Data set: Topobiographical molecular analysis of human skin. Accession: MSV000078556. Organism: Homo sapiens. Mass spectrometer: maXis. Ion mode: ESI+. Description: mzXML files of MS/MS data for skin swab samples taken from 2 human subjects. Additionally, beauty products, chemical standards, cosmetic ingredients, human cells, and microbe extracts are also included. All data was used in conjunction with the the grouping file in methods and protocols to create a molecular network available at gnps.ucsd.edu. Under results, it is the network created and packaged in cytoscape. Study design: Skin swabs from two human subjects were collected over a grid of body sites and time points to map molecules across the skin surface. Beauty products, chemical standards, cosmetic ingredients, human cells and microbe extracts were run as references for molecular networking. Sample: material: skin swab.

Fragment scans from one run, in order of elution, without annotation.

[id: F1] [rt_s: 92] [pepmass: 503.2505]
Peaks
144.0800	100
161.1050	52
145.0821	25
162.1086	10
143.0703	7
$$$$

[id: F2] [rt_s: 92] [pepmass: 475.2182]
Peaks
144.0790	100
161.1053	34
145.0828	18
416.7350	5
335.1693	5
117.0685	4
118.0731	4
151.0555	4
257.0563	4
268.0182	4
195.0570	4
211.1765	4
357.0599	4
116.0596	4
200.9740	4
207.0852	4
$$$$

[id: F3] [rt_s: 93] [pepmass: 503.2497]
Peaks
144.0796	100
161.1055	53
145.0822	19
162.1092	13
141.0873	5
501.6072	5
287.1043	4
273.0739	4
327.1449	4
337.1061	4
$$$$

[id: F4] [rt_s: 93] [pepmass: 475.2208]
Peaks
144.0795	100
161.1065	27
117.0685	12
162.1116	10
145.0835	10
106.0351	7
127.1483	6
402.2082	6
148.0552	6
200.1378	5
285.0463	5
337.1050	5
120.0777	5
204.1318	5
241.0720	5
265.0095	5
342.8972	5
472.1997	5
162.0811	5
185.0970	5
416.0576	5
99.0560	5
155.0548	5
247.0103	5
328.1165	5
418.0837	5
160.0683	5
162.1401	5
206.8936	5
297.0356	5
349.0916	5
397.2435	5
459.1104	5
472.3423	5
143.0709	4
168.0589	4
$$$$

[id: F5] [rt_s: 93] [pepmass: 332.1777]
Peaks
149.0581	100
105.0332	51
132.0999	37
201.0865	26
150.0611	18
155.0778	12
314.1628	12
183.0730	12
144.0778	12
106.0371	11
133.0989	10
187.0360	8
171.0698	8
202.0901	8
215.0483	8
181.0833	8
235.0078	7
296.1612	7
102.0624	7
121.0645	7
239.2388	7
185.1592	6
203.1372	6
291.2119	6
315.1727	6
151.0694	6
173.0910	6
174.1048	6
210.0657	6
219.1289	6
261.0563	6
332.1727	6
175.1163	6
213.1591	6
303.0758	5
$$$$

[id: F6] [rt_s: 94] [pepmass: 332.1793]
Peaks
149.0577	100
150.0622	41
105.0323	22
132.0994	22
102.0523	9
144.0813	8
201.0879	8
183.0726	8
296.1533	8
203.1363	8
312.0122	6
151.0408	6
253.0968	6
185.0879	6
200.0984	5
240.0544	5
297.1659	5
179.1062	5
205.0760	5
233.1523	5
291.1984	5
117.9586	5
226.0638	5
226.1595	5
271.1586	5
161.1041	5
202.0917	5
173.0909	4
185.1240	4
187.1023	4
203.0921	4
314.1739	4
137.0966	4
212.1803	4
245.0768	4
$$$$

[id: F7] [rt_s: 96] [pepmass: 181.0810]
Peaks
181.0817	100
97.9664	31
125.0584	18
141.9578	18
159.9746	15
105.0322	13
179.0688	11
127.9724	11
137.0539	11
162.0592	9
137.0967	9
129.0181	8
171.0803	8
121.0670	8
127.0699	8
99.0876	7
115.9719	7
118.0451	7
159.0316	7
96.0536	7
124.0402	7
97.9884	7
123.0443	7
125.0986	7
140.0442	7
163.0072	7
165.0493	7
110.0357	6
139.9597	6
147.0434	6
156.0542	6
107.0756	6
161.0206	6
163.0351	6
95.0530	6
103.0530	6
$$$$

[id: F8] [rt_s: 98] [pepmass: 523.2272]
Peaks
365.1342	100
366.1332	43
367.1372	10
326.2753	8
488.0831	8
386.1829	8
287.1347	7
394.6721	7
205.0932	6
386.0446	6
387.0938	6
485.0439	6
144.0783	6
337.1048	6
408.1111	6
474.9124	6
322.0443	6
356.1515	6
443.2159	6
507.4879	6
126.0589	5
136.9291	5
217.9973	5
396.2774	5
247.0104	5
255.1379	5
313.1054	5
368.1410	5
405.0083	5
498.4843	5
507.7487	4
$$$$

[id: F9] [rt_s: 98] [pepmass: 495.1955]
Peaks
337.1043	100
338.1033	19
142.9758	12
339.1158	11
136.9896	9
137.0618	8
251.0735	8
378.8726	7
271.1161	7
274.0967	7
311.1095	7
337.1537	7
149.0609	6
346.0967	6
387.1329	6
337.1854	6
379.1125	6
202.0466	6
256.0883	6
296.1250	6
449.1963	6
197.0085	6
141.0863	5
338.1874	5
493.2357	5
$$$$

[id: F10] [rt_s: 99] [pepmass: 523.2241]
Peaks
365.1335	100
366.1339	15
337.1000	10
367.1351	10
274.1032	8
480.9627	8
490.5766	8
499.2145	8
181.0859	8
287.0302	8
353.0776	7
523.2192	7
148.0576	7
161.9857	7
309.1845	7
319.1429	7
508.0084	7
515.8580	7
110.0732	7
167.1503	7
441.2424	7
105.0322	6
141.0472	6
315.9826	6
423.2093	6
163.0579	6
381.1125	6
144.0810	6
415.0254	5
338.1067	5
$$$$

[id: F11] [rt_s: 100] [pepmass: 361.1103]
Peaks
163.0736	100
105.0311	37
140.0449	29
199.0588	26
181.0470	25
164.0770	23
155.0683	19
230.1045	12
106.0380	10
125.0212	9
200.0620	7
199.1152	6
203.1303	6
95.0488	6
123.0491	6
243.0516	6
314.1298	6
119.0472	6
142.0515	6
153.0559	6
156.0752	6
201.1149	6
271.0766	6
98.0611	5
130.0476	5
171.0645	5
175.1083	5
243.0950	5
138.0223	5
147.0408	5
183.0469	5
229.1622	5
359.1517	5
121.0273	5
151.0432	5
188.0652	5
$$$$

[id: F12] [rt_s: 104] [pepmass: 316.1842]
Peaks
149.0579	100
105.0326	35
150.0609	15
145.1300	12
146.1286	9
130.0533	8
298.1743	7
316.1857	7
257.1437	6
212.1458	6
298.1367	6
274.1725	6
256.1606	6
137.0548	5
152.9700	5
258.1541	5
211.1395	5
314.1593	5
291.1374	5
296.1591	5
305.7264	5
133.0187	4
135.0974	4
151.0702	4
199.1603	4
153.0560	4
202.1031	4
255.2141	4
109.0971	4
124.1110	4
239.0175	4
$$$$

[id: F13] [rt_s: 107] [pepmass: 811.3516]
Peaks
811.3542	100
110.0713	39
183.1116	19
211.1139	14
625.5515	13
338.0877	12
565.1696	11
757.0327	11
127.0586	10
315.0927	10
740.2942	10
147.0771	9
223.0814	9
416.6622	9
518.9877	9
238.0042	9
425.6670	9
576.0356	9
642.6734	9
109.0763	9
125.0697	9
231.0865	9
259.1133	9
322.9189	9
212.1017	8
267.1007	8
279.1526	8
349.0582	8
362.1233	8
377.1407	8
492.0927	8
538.1343	8
609.9417	8
639.1049	8
654.2775	8
807.8807	8
$$$$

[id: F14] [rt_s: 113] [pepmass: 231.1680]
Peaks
231.1701	100
118.0844	98
214.1400	31
101.0575	25
196.1327	23
213.1564	13
100.0734	10
195.0971	9
160.9913	9
215.0221	8
183.0954	7
169.0852	7
206.1080	7
102.0664	7
198.0759	7
215.1458	7
127.0698	6
219.0406	6
99.0401	6
130.0409	6
154.9756	6
171.1322	6
188.9688	6
152.9896	6
119.0847	5
141.0540	5
145.1090	5
153.1298	5
97.9569	5
146.9566	5
167.1195	5
178.9892	5
120.0734	5
160.0835	5
139.0849	5
191.0681	5
$$$$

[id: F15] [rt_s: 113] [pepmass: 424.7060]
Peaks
424.7074	100
423.1994	33
115.0501	20
415.7031	20
416.7014	19
416.1931	19
225.1062	14
303.1270	14
269.1228	13
185.0527	13
304.1554	12
213.0830	12
202.0803	11
288.1966	11
265.0872	11
417.2426	10
249.1633	9
415.4253	9
127.0522	9
413.1996	9
269.1457	9
417.5108	9
112.0406	9
312.6763	9
197.0894	8
243.1075	8
213.0587	8
258.1553	8
357.1690	8
398.1852	8
141.0897	8
203.0873	8
267.0980	8
381.1880	8
418.4701	8
132.0985	7
$$$$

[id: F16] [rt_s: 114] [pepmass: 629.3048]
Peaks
629.3077	100
278.1107	18
186.0732	15
243.0922	14
276.1049	12
405.1709	12
408.1640	12
281.1035	12
249.0768	11
297.1041	11
126.0573	10
197.0907	9
277.1072	9
308.1450	9
497.2375	9
411.1853	9
110.0698	8
367.1823	8
468.9778	7
181.0538	7
311.1566	7
605.3101	7
625.2678	7
554.8844	7
614.0039	7
138.0544	7
145.0596	7
275.1344	7
425.1954	7
431.0614	7
568.9758	7
577.5872	7
620.5340	7
285.1650	6
321.1385	6
426.1824	6
$$$$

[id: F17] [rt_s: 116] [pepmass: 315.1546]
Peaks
149.0585	100
315.1580	26
105.0332	23
313.1594	15
150.0603	13
265.1591	7
313.1052	7
281.0969	6
293.1387	5
163.0410	5
290.1204	4
310.1573	4
106.0350	4
151.0701	4
164.1182	4
294.1778	4
298.1605	4
299.1741	4
$$$$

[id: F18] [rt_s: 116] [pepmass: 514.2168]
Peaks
514.2194	100
505.2126	19
148.0563	16
511.2604	16
496.2053	15
440.6976	14
235.0896	13
267.1022	11
236.0908	10
326.1435	10
102.0563	10
217.0794	10
505.7099	9
110.0682	7
363.1515	7
449.7567	7
510.3951	7
129.8550	7
142.0643	7
218.0618	7
391.6640	7
509.5465	7
437.2463	6
504.1887	6
167.0800	6
418.9093	6
493.2487	6
496.7068	6
397.1840	6
468.8531	6
468.9262	6
472.2558	6
511.2039	6
512.0764	6
$$$$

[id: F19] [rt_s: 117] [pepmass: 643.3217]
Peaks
643.3214	100
425.1901	12
407.1808	10
204.0874	9
543.3214	8
508.2677	6
281.0992	6
225.0793	6
405.1732	6
408.1781	6
472.2688	6
554.2758	5
299.1068	5
371.1836	5
640.0047	5
98.0592	5
362.1660	5
462.6616	5
588.9767	5
641.7279	5
129.1062	5
450.5413	5
506.2148	5
162.0692	4
441.1838	4
569.2700	4
572.4717	4
641.5497	4
155.0845	4
302.1320	4
309.1915	4
343.1867	4
356.1288	4
527.2910	4
558.7596	4
595.2902	4
$$$$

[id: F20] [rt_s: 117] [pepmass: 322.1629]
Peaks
322.1638	100
303.1378	21
272.1574	18
313.1617	14
291.1101	14
122.0947	11
300.0689	9
319.8577	9
284.8315	8
320.1905	8
302.1907	8
315.7034	8
250.0914	8
99.0540	7
138.1088	7
292.3666	7
121.0601	7
136.0789	7
145.1353	7
185.1429	7
235.1297	7
254.1036	7
261.1452	7
299.0194	7
315.2091	7
317.9258	7
127.0389	7
147.0168	7
199.0953	7
242.0917	7
320.1501	7
$$$$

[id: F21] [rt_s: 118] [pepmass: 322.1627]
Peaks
322.1626	100
272.1548	29
102.0917	22
303.1352	20
122.0957	20
301.2479	14
130.0576	12
190.1047	12
318.6884	11
313.1464	11
113.0656	10
137.0989	10
143.0708	10
159.0712	10
181.1234	10
183.0980	10
282.1367	10
288.1664	10
121.0666	10
171.0359	10
222.0581	10
223.1200	10
290.1475	10
299.1329	10
306.8223	10
313.1693	10
172.1350	9
212.1050	9
214.1279	9
221.0194	9
221.0978	9
259.1068	9
313.6649	9
198.0758	9
255.1759	9
$$$$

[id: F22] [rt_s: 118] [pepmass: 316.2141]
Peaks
149.0583	100
105.0327	29
216.2080	19
150.0664	14
177.0865	12
216.1239	11
103.1205	9
227.1759	9
260.1480	7
199.1757	7
221.0842	7
314.1686	6
203.1378	6
113.0677	6
178.0985	6
250.0757	6
313.1545	6
139.0895	6
180.0867	6
187.1088	6
99.0480	5
257.0914	5
296.1487	5
135.0649	5
181.1287	5
234.1156	5
279.1226	5
213.0790	5
217.1210	5
226.0488	5
254.1384	5
298.2086	5
115.0338	5
131.0750	5
159.0888	5
273.1461	5
$$$$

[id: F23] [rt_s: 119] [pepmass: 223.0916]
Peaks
223.0925	100
177.0877	5
206.0793	4
221.0771	3
207.1033	3
204.0806	3
125.0941	3
128.0655	2
138.0433	2
175.0399	2
108.0529	2
190.0937	2
109.0607	2
173.0596	2
213.0818	2
124.0578	2
182.0932	2
203.0226	2
207.1330	2
106.0412	2
174.0759	2
179.0742	2
184.0974	2
195.0764	2
131.0471	2
137.0942	2
141.9578	2
143.9926	2
146.0549	2
159.0863	2
167.1066	2
187.0919	2
204.1346	2
205.0816	2
207.0222	2
219.0464	2
$$$$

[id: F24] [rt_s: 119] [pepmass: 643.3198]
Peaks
643.3219	100
507.2713	17
444.1913	16
407.1956	15
426.1752	15
430.2320	15
425.1810	14
343.1732	14
406.2060	14
265.1389	13
531.2722	12
299.1122	12
424.2200	12
464.8793	12
225.0783	11
183.0496	11
215.1503	11
595.2852	11
213.0064	10
328.1560	10
498.2241	10
536.9816	10
640.5579	10
408.1783	10
443.2021	10
547.2675	10
637.5715	10
142.0524	9
304.0841	9
344.1352	9
470.5592	9
510.2647	9
639.6273	9
640.2560	9
136.0699	9
140.0431	9
$$$$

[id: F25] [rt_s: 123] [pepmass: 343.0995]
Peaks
163.0735	100
105.0328	60
181.0486	38
325.0921	16
140.0464	14
164.0747	11
106.0355	7
193.0473	6
199.1797	6
182.0513	6
341.1667	5
153.0559	5
287.0771	5
166.0595	4
264.0780	4
267.1497	4
$$$$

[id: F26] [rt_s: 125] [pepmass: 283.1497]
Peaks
283.1510	100
281.1431	14
265.1425	11
171.1001	9
149.1305	7
141.0872	7
197.0146	7
93.0685	6
251.0732	6
225.1110	6
105.0709	6
161.0608	6
155.0250	5
220.0656	5
183.1006	5
267.0522	5
137.1035	5
220.0036	5
223.0753	5
226.0427	5
243.0825	5
263.9876	5
98.9748	5
135.1180	5
163.0730	5
193.1429	5
240.1343	5
251.0952	5
143.0660	5
216.0815	5
264.1878	5
265.2456	5
105.0322	4
107.0457	4
199.0226	4
211.1128	4
$$$$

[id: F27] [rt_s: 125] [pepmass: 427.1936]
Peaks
265.1399	100
225.0663	18
266.1469	15
391.1891	13
229.1191	12
110.0699	11
201.1270	11
158.0722	10
247.1318	10
129.0993	10
121.0637	9
199.1071	9
225.1140	8
251.1222	8
218.1102	8
207.1033	8
400.0616	8
147.0804	7
156.0863	7
323.1116	7
341.1725	7
424.9040	7
108.0570	7
127.0899	7
203.1108	7
219.1404	7
270.0708	7
318.1348	7
322.1046	7
409.1783	7
154.0759	7
200.1067	7
95.0584	6
149.1336	6
165.0951	6
290.1473	6
$$$$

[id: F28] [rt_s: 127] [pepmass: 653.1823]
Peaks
473.1211	100
273.1066	94
312.0526	68
337.1025	51
242.0464	38
474.1185	31
210.0211	26
126.0544	25
162.0743	23
342.1375	22
213.0860	22
284.0584	20
153.0645	19
213.0225	19
274.1059	18
225.0177	17
201.0176	16
475.1233	15
96.0443	12
215.0367	12
209.0645	11
208.0583	11
285.0691	11
195.0745	10
651.3358	10
112.0383	10
197.0294	9
212.0186	8
147.0530	8
196.0594	8
476.1335	8
338.1039	7
211.0265	7
244.0462	7
437.1033	7
137.0585	7
$$$$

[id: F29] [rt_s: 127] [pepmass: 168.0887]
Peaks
149.1158	100
168.0893	98
117.0902	20
131.1038	13
109.0646	11
150.1203	10
132.0606	8
112.0427	8
121.0503	8
132.1065	8
123.0442	7
124.0445	5
155.1042	5
159.0311	5
160.9905	5
99.0777	4
159.0787	4
97.0263	4
125.0185	4
139.1105	4
150.0966	4
$$$$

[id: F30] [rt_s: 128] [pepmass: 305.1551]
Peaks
305.1570	100
137.0584	94
138.0620	14
122.0347	11
273.1098	6
94.0415	6
297.1453	5
257.1375	4
153.0712	4
152.0609	4
168.0580	4
253.0837	4
$$$$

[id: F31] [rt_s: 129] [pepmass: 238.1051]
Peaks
121.0641	100
220.0959	77
221.0982	24
103.0538	19
138.0897	14
102.0483	12
93.0678	11
91.0541	10
100.0427	7
238.1059	7
110.0377	6
163.0785	6
140.0478	6
151.0726	6
152.0565	6
165.0430	6
179.0530	6
232.0849	6
159.0788	5
160.0759	5
204.0352	5
122.0660	5
124.0711	5
177.0897	5
193.1044	5
197.0419	5
213.0703	5
141.0637	5
181.0719	5
187.0659	5
132.0825	5
164.1055	5
175.1162	5
195.1154	5
205.0902	5
219.0656	5
$$$$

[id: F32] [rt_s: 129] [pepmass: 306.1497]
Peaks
137.0580	100
306.1513	83
138.0622	79
139.0645	13
242.0841	10
214.0931	10
274.1118	8
122.0327	7
145.0994	7
160.1322	7
270.1217	7
288.0820	7
203.0822	7
94.0417	6
181.0645	6
248.0425	6
133.0783	6
149.0560	6
243.0984	6
182.0658	6
191.0791	6
287.1683	6
120.0712	6
195.0737	6
213.0761	6
121.0667	5
129.0632	5
147.0409	5
153.0315	5
176.0435	5
260.1049	5
152.0737	5
179.0648	5
227.1502	5
154.0735	5
274.1509	5
$$$$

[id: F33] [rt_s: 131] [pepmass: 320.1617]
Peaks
171.0978	100
159.1109	20
172.1013	12
207.0798	10
187.1048	9
103.0530	6
110.0682	6
140.0408	5
205.1216	5
144.9533	5
111.0494	5
132.1030	5
237.1373	5
165.0926	4
173.1028	4
188.1116	4
189.0863	4
205.0845	4
282.1502	4
283.1696	4
317.0827	4
114.0899	4
122.0970	4
166.0494	4
199.1546	4
210.0715	4
266.8510	4
275.1048	4
276.1082	4
$$$$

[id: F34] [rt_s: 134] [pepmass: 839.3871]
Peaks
839.3916	100
599.3557	64
785.4050	38
470.3047	27
434.1953	21
822.3875	21
123.1030	20
202.0832	20
742.7247	19
541.0159	19
553.2745	19
635.3054	18
403.1518	18
755.3867	18
837.7731	18
130.0476	17
197.1256	17
212.1368	17
277.1013	17
362.1572	17
489.4894	17
711.3603	17
821.8710	17
513.2121	16
514.2561	16
591.2804	16
753.3936	16
771.3937	16
830.8755	16
259.0994	16
371.0955	16
457.7396	16
506.2312	16
671.3420	16
682.3282	16
709.3442	16
$$$$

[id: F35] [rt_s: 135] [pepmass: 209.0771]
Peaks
209.0772	100
194.0555	23
178.0602	11
181.0844	7
166.0619	7
133.0268	4
193.1221	4
149.0578	4
121.0666	3
165.0523	3
151.0370	3
179.0319	3
153.0510	3
147.0770	3
167.0589	3
165.0900	3
195.0573	3
131.0819	2
192.0669	2
120.0799	2
136.1137	2
123.0435	2
123.0898	2
131.1063	2
186.1235	2
136.0105	2
143.0613	2
161.0987	2
172.1245	2
184.1379	2
191.1038	2
193.0926	2
135.0464	2
147.0481	2
158.1023	2
161.9908	2
$$$$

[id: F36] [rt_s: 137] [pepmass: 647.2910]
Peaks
647.2939	100
337.0997	38
149.0584	12
305.1088	11
171.1118	10
173.0884	10
307.1116	10
183.0792	10
253.1252	9
209.0900	9
447.1679	9
644.7667	8
645.2653	8
113.0656	7
259.1157	7
293.1729	7
325.0625	7
577.5587	7
233.0444	7
302.2091	7
439.1733	7
622.5863	7
121.0776	7
365.1408	7
488.2542	7
351.1712	6
432.1770	6
546.3007	6
129.9910	6
147.0843	6
232.0879	6
542.5802	6
583.0377	6
583.6428	6
105.0282	6
262.9937	6
$$$$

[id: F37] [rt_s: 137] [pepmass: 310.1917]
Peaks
310.1909	100
129.0991	50
287.1919	24
295.1273	23
301.1824	19
299.1192	15
127.0825	15
146.0493	15
129.0632	14
132.0962	14
145.0591	14
182.0799	14
203.0680	14
184.0678	13
236.0666	13
299.1432	13
300.0896	13
304.1432	13
235.0901	13
244.9772	13
273.1166	13
277.1092	13
123.0832	12
207.0652	12
227.0633	12
262.1754	12
266.0786	12
266.8543	12
307.7843	12
$$$$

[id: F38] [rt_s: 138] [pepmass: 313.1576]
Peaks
313.1595	100
149.0586	69
105.0320	19
150.0618	10
252.0933	5
306.1471	5
263.1292	4
112.0384	4
138.0621	4
150.1284	4
208.0965	4
123.0435	4
268.1322	4
181.0485	4
223.2032	4
228.9907	4
281.1096	4
100.0398	4
110.9719	4
141.0921	4
179.0849	4
183.0981	4
225.0760	4
226.0757	4
293.0844	4
165.0441	4
187.9998	4
249.0738	4
302.0905	4
305.1530	4
147.1181	3
149.1021	3
220.1306	3
224.1011	3
255.1333	3
295.1373	3
$$$$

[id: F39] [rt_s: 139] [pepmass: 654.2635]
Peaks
654.2674	100
337.1045	24
338.1053	14
257.0555	11
295.0684	10
223.0458	9
332.0718	7
211.0506	7
239.0460	7
242.0345	6
274.0782	6
315.1738	6
524.2958	5
607.2048	5
297.1590	5
229.0629	5
409.1733	5
644.2014	5
652.2648	5
197.0503	5
210.0374	5
267.0760	5
293.0605	5
339.1281	5
420.1555	5
211.0726	5
212.0364	5
346.1040	5
427.1302	5
235.0271	5
309.1266	5
478.7503	5
605.9464	5
651.8437	5
264.1525	4
276.0883	4
$$$$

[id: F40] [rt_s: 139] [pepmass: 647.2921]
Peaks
647.2979	100
337.1010	45
225.1495	15
629.2849	13
432.1672	13
645.2897	12
150.0640	12
365.1371	11
117.0621	10
366.1350	10
110.0732	10
459.1642	9
642.2853	9
314.6657	9
335.1367	9
130.0658	9
193.1348	9
240.1406	9
641.6254	9
399.8631	8
600.7656	8
239.0727	8
599.6981	8
283.0292	7
316.0904	7
409.1809	7
526.8209	7
595.8289	7
517.2181	7
517.2859	7
552.2790	7
631.2380	7
644.3384	7
644.4941	7
319.0719	7
371.2449	7
$$$$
